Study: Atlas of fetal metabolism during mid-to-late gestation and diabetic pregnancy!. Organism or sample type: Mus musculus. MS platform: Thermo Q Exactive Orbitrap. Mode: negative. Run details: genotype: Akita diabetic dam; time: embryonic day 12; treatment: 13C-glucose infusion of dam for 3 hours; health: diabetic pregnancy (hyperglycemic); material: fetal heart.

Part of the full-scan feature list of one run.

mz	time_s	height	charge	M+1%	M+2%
391.842	970	1.4e5	-	-	-
269.901	970	1.3e5	-	-	-
766.682	970	1.1e5	-	-	-
472.833	970	1.1e5	-	-	-
116.953	970	9.5e4	-	-	-
474.806	970	8.7e4	-	-	-
138.946	970	8.3e4	-	-	-
224.921	970	7.5e4	-	-	-
540.778	970	6.8e4	-	-	-
181.946	970	6.5e4	-	-	-
477.811	970	5.9e4	-	-	-
388.852	974	3.4e5	-	-	-
410.834	974	2.7e5	-	-	-
488.782	974	2.6e5	-	-	-
344.862	974	2.6e5	-	-	-
244.931	974	2.5e5	-	-	-
554.753	974	2.5e5	-	-	-
266.914	974	2.4e5	-	-	-
116.972	974	2.2e5	-	-	-
532.771	974	2.1e5	-	-	-
158.949	974	1.9e5	-	-	-
204.945	974	1.7e5	-	-	-
138.958	974	1.7e5	-	-	-
660.717	974	1.5e5	-	-	-
440.802	974	1.4e5	-	-	-
115.974	974	1.2e5	-	-	-
138.935	974	1.2e5	-	-	-
309.872	974	1.1e5	-	-	-
594.746	974	1.0e5	-	-	-
782.657	974	9.1e4	-	-	-
100.970	974	9.0e4	-	-	-
163.936	974	8.8e4	-	-	-
204.921	974	7.6e4	-	-	-
379.833	974	7.0e4	-	-	-
375.844	974	7.0e4	-	-	-
888.620	974	6.7e4	-	-	-
390.850	974	6.6e4	-	-	-
180.951	974	6.4e4	-	-	-
493.785	974	6.1e4	-	-	-
182.922	974	5.8e4	-	-	-
282.903	974	4.8e4	-	-	-
404.826	978	3.0e5	-	-	-
238.897	978	3.0e5	-	-	-
344.823	978	2.8e5	-	-	-
426.807	978	2.5e5	-	-	-
269.880	978	2.0e5	-	-	-
570.727	978	1.7e5	-	-	-
548.746	978	1.6e5	-	-	-
100.988	978	1.5e5	-	-	-
676.692	978	1.5e5	-	-	-
116.963	978	1.4e5	-	-	-
504.756	978	1.3e5	-	-	-
116.962	978	1.3e5	-	-	-
141.972	978	1.1e5	-	-	-
586.701	978	1.1e5	-	-	-
203.908	978	1.0e5	-	-	-
488.808	978	9.9e4	-	-	-
284.886	978	9.7e4	-	-	-
366.869	978	9.5e4	-	-	-
97.983	978	9.0e4	-	-	-
204.878	978	8.7e4	-	-	-
72.975	978	7.5e4	-	-	-
610.720	978	7.5e4	-	-	-
116.964	978	7.1e4	-	-	-
285.875	978	6.1e4	-	-	-
160.970	978	6.1e4	-	-	-
814.603	978	6.0e4	-	-	-
98.947	978	5.5e4	-	-	-
920.567	978	5.3e4	-	-	-
428.806	978	5.3e4	-	-	-
116.950	978	5.0e4	-	-	-
588.700	978	4.9e4	-	-	-
632.728	978	4.8e4	-	-	-
224.883	978	4.8e4	-	-	-
510.789	978	4.8e4	-	-	-
100.963	978	4.7e4	-	-	-
240.896	978	4.5e4	-	-	-
160.955	978	4.5e4	-	-	-
800.628	978	4.2e4	-	-	-
506.753	978	4.0e4	-	-	-
325.867	978	3.9e4	-	-	-
612.718	978	3.7e4	-	-	-
156.912	981	3.5e5	-	-	-
278.852	981	2.9e5	-	-	-
398.791	981	2.8e5	-	-	-
298.861	981	2.6e5	-	-	-
172.925	981	2.6e5	-	-	-
94.992	981	2.4e5	-	-	-
336.817	981	2.3e5	-	-	-
420.799	981	1.8e5	-	-	-
442.782	981	1.7e5	-	-	-
254.872	981	1.5e5	-	-	-
138.922	981	1.5e5	-	-	-
292.827	981	1.2e5	-	-	-
466.761	981	1.2e5	-	-	-
182.955	981	1.1e5	-	-	-
138.936	981	1.0e5	-	-	-
218.913	981	9.7e4	-	-	-
360.836	981	9.5e4	-	-	-
134.970	981	9.0e4	-	-	-
